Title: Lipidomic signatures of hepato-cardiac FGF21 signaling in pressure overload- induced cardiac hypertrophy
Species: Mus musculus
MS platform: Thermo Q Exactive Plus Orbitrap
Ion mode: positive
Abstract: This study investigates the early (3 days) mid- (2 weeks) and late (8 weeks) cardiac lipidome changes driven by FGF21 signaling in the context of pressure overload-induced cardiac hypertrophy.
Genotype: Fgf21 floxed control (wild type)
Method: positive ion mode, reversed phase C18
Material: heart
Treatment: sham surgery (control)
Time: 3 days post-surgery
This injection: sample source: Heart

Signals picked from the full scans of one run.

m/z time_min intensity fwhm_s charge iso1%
730.5754 12.24 2.2e6 15 1 44
720.5548 12.27 2.5e6 14 1 43
814.6305 12.30 1.2e7 22 1 49
778.5754 12.39 2.1e6 16 1 47
641.5119 12.44 3.5e6 11 1 42
636.5571 12.46 5.5e6 10 1 43
592.5670 12.48 5.7e6 10 1 42
574.5560 12.48 3.1e6 10 1 40
746.5706 12.63 7.5e6 16 1 46
795.6348 13.00 2.4e6 12 1 45
773.6500 13.04 4.1e7 13 1 46
831.6946 13.04 2.4e6 10 1 56
776.6167 13.13 2.0e6 12 1 47
848.6518 13.16 7.5e6 10 1 54
802.6318 13.16 5.5e6 10 1 50
874.6674 13.16 4.6e6 10 1 55
804.5845 13.20 1.5e8 8 1 42
799.6693 13.20 4.8e7 8 1 38
780.5905 13.20 1.0e7 8 1 48
830.6047 13.20 6.9e6 6 1 52
834.5999 13.20 4.0e6 25 1 51
772.6219 13.20 2.5e6 8 1 39
748.6222 13.23 1.8e7 12 1 44
686.5726 13.27 1.4e7 6 1 47
704.5595 13.30 4.6e6 6 1 41
712.5878 13.30 2.5e6 8 - -
774.6378 13.33 8.1e6 12 1 45
807.6092 13.33 5.0e6 10 1 28
730.5753 13.36 1.1e7 8 1 42
824.6514 13.36 5.3e6 8 1 52
606.5827 13.36 5.1e6 6 1 43
850.6679 13.36 2.8e6 8 1 59
588.5717 13.36 2.7e6 6 - -
813.6798 13.39 2.5e8 6 1 45
780.5906 13.39 2.3e7 8 1 49
758.2219 13.39 1.5e7 8 1 73
890.6624 13.39 2.3e6 6 1 62
916.6780 13.39 2.3e6 8 - -
787.6631 13.43 4.2e8 6 1 43
184.0730 13.43 6.1e6 6 - -
662.5724 13.46 2.7e7 6 1 46
800.6516 13.46 5.7e6 10 1 50
809.6496 13.46 3.1e6 8 1 49
732.5904 13.46 2.5e6 8 1 43
341.3042 13.46 2.0e6 6 - -
816.6464 13.50 5.0e7 8 1 51
756.5908 13.50 1.2e7 6 1 47
790.6319 13.50 1.1e7 8 1 55
782.6069 13.50 6.0e6 8 1 45
594.5822 13.57 2.7e7 6 1 43
576.5715 13.57 1.6e7 6 - -
638.5723 13.60 7.6e6 12 1 43
758.6064 13.60 3.2e6 6 1 46
748.5860 13.60 3.2e6 6 1 40
646.6140 13.64 8.7e6 6 1 46
774.6013 13.64 7.3e6 8 1 46
628.6027 13.64 4.1e6 6 - -
784.6670 13.64 3.4e6 6 - -
620.5981 13.67 3.3e7 8 1 44
602.5874 13.67 1.7e7 8 1 44
707.7030 13.67 5.2e6 8 1 49
721.7184 13.67 3.7e6 10 - -
678.6510 13.67 3.2e6 8 - -
816.7028 13.67 2.7e6 6 1 24
842.6623 13.71 2.8e6 19 1 52
827.6986 13.73 3.1e6 8 1 49
801.6785 13.76 1.2e8 7 1 47
823.6647 13.78 4.0e6 9 1 48
608.5984 13.88 9.8e6 5 1 45
590.5877 13.88 5.6e6 5 1 43
732.5909 13.91 2.4e6 7 1 45
776.6530 13.94 4.0e6 11 1 46
802.6698 13.94 2.5e6 11 1 51
758.6064 13.94 2.5e6 7 1 45
647.4593 13.95 3.5e7 6 1 46
634.6145 13.95 1.1e7 6 1 45
750.5592 13.95 9.1e6 40 1 52
616.6035 13.95 5.8e6 6 1 46
764.5745 13.95 5.5e6 40 1 53
663.4539 13.95 2.3e6 58 1 43
815.6935 14.07 1.3e8 7 1 48
744.5932 14.07 1.4e7 6 1 54
727.5666 14.07 9.1e6 6 1 50
837.6805 14.07 4.5e6 9 1 49
772.6238 14.07 3.9e6 6 1 55
786.6394 14.07 3.6e6 6 1 55
844.6779 14.07 2.1e6 10 1 50
648.6291 14.14 2.4e7 5 1 47
630.6181 14.14 1.2e7 5 1 45
735.7337 14.14 3.8e6 5 1 55
749.7494 14.14 2.7e6 5 - -
706.6823 14.14 2.3e6 5 1 42
622.6136 14.16 5.1e7 5 1 44
604.6031 14.16 2.8e7 5 1 44
709.7184 14.16 8.7e6 5 1 49
723.7338 14.16 6.1e6 5 1 46
680.6665 14.16 4.1e6 5 1 42
644.5952 14.16 3.7e6 5 1 42
681.6866 14.16 2.3e6 4 - -
812.6980 14.18 2.2e6 5 - -
648.6300 14.24 1.5e7 4 1 46
630.6193 14.24 7.7e6 4 1 46
735.7346 14.24 2.5e6 4 1 49
870.6950 14.24 2.4e6 8 1 53
670.6117 14.24 2.0e6 4 1 39
824.6555 14.34 5.6e6 5 1 57
829.7158 14.34 3.6e6 8 1 52
723.7340 14.41 5.1e6 5 1 48
737.7495 14.41 3.1e6 5 1 49
814.6646 14.43 2.7e8 5 1 56
636.6293 14.43 2.4e7 5 1 44
618.6187 14.43 1.3e7 5 1 42
658.6105 14.43 4.1e6 5 1 44
798.6487 14.43 2.1e6 6 - -
751.7647 14.64 2.6e6 6 - -
650.6436 14.67 3.9e7 6 1 46
632.6348 14.67 2.0e7 6 1 45
737.7495 14.67 8.0e6 6 1 52
695.5033 14.67 3.5e6 8 1 48
699.5951 14.67 3.0e6 14 1 47
708.6974 14.67 2.5e6 6 - -
597.4874 14.78 7.0e6 10 1 42
1464.9869 14.78 6.9e6 10 1 91
1447.9603 14.78 4.8e6 8 1 104
817.6069 14.78 3.5e6 6 1 59
1488.9875 14.78 2.2e6 10 1 78
1471.9598 14.78 2.1e6 8 1 91
812.6479 14.81 9.3e8 6 1 54
795.6275 14.81 4.6e8 6 1 59
197.0804 14.81 7.9e7 6 1 11
854.6996 14.81 3.8e7 8 1 64
840.6838 14.81 3.0e7 8 1 57
467.3144 14.81 1.4e7 6 - -
855.6844 14.81 1.3e7 6 1 48
535.3772 14.81 1.2e7 6 - -
713.5494 14.81 1.2e7 6 1 48
399.2518 14.81 1.2e7 6 - -
645.4870 14.81 1.1e7 6 1 48
603.4396 14.81 1.1e7 6 - -
854.6826 14.81 9.1e6 8 - -
840.6669 14.81 8.8e6 6 1 48
839.6643 14.81 8.4e6 8 - -
577.4240 14.81 8.1e6 6 - -
441.2987 14.81 8.0e6 6 - -
853.6798 14.81 7.1e6 8 - -
882.7315 14.81 7.0e6 8 1 67
896.7472 14.81 6.8e6 8 1 60
509.3614 14.81 6.8e6 6 - -
671.5024 14.81 6.0e6 6 1 39
373.2362 14.81 5.5e6 6 - -
331.1893 14.81 5.2e6 6 - -
237.1114 14.81 5.1e6 6 - -
868.7157 14.81 4.9e6 8 1 76
259.2412 14.81 4.0e6 6 - -
251.1271 14.81 3.0e6 6 - -
763.6021 14.81 2.9e6 6 - -
182.0570 14.81 2.8e6 6 - -
263.1270 14.81 2.7e6 6 - -
826.6678 14.81 2.3e6 6 1 48
647.5029 14.84 1.1e8 10 1 48
1497.9760 14.84 1.5e7 8 1 64
1041.7716 14.84 1.5e7 6 1 38
990.7529 14.84 3.9e6 10 1 76
650.5216 14.91 3.6e6 12 1 24
573.4873 14.95 1.0e7 8 1 38
1440.9881 14.95 9.6e6 8 1 88
623.5027 14.95 9.0e6 6 1 46
1491.0020 14.95 8.1e6 8 1 82
1423.9613 14.95 6.2e6 8 1 85
1473.9745 14.95 5.3e6 8 1 86
547.4712 14.95 2.0e6 8 1 36
599.5027 14.99 3.6e8 11 1 43
1467.0031 14.99 1.9e8 6 1 90
1449.9771 14.99 1.1e8 11 1 89
1042.7835 14.99 1.8e7 6 1 79
966.7522 14.99 1.6e7 8 1 71
1016.7676 14.99 1.2e7 6 1 65
602.5097 14.99 4.4e6 6 1 11
337.2725 14.99 3.2e6 11 1 17
617.5118 14.99 3.2e6 11 1 41
966.7275 14.99 2.7e6 6 1 55
828.6849 14.99 2.6e6 11 - -
1471.9564 14.99 2.1e6 11 1 82
940.7372 15.02 3.4e6 8 - -
916.7372 15.02 3.4e6 8 1 62
882.7325 15.06 2.5e7 6 - -
625.5185 15.06 2.4e7 11 1 45
1493.0176 15.06 1.7e7 11 1 78
1475.9912 15.06 1.3e7 11 1 87
649.5192 15.06 5.4e6 15 - -
1499.9908 15.06 2.0e6 11 - -
992.7656 15.09 1.4e8 6 1 63
942.7532 15.09 2.1e7 8 1 67
1034.8163 15.09 1.4e7 6 1 83
1062.8466 15.09 1.1e7 6 1 81
1076.8625 15.09 5.9e6 6 1 79
942.7305 15.09 2.9e6 8 1 77
984.8018 15.09 2.9e6 8 1 70
1033.7951 15.09 2.8e6 6 - -
1048.8307 15.09 2.6e6 6 1 73
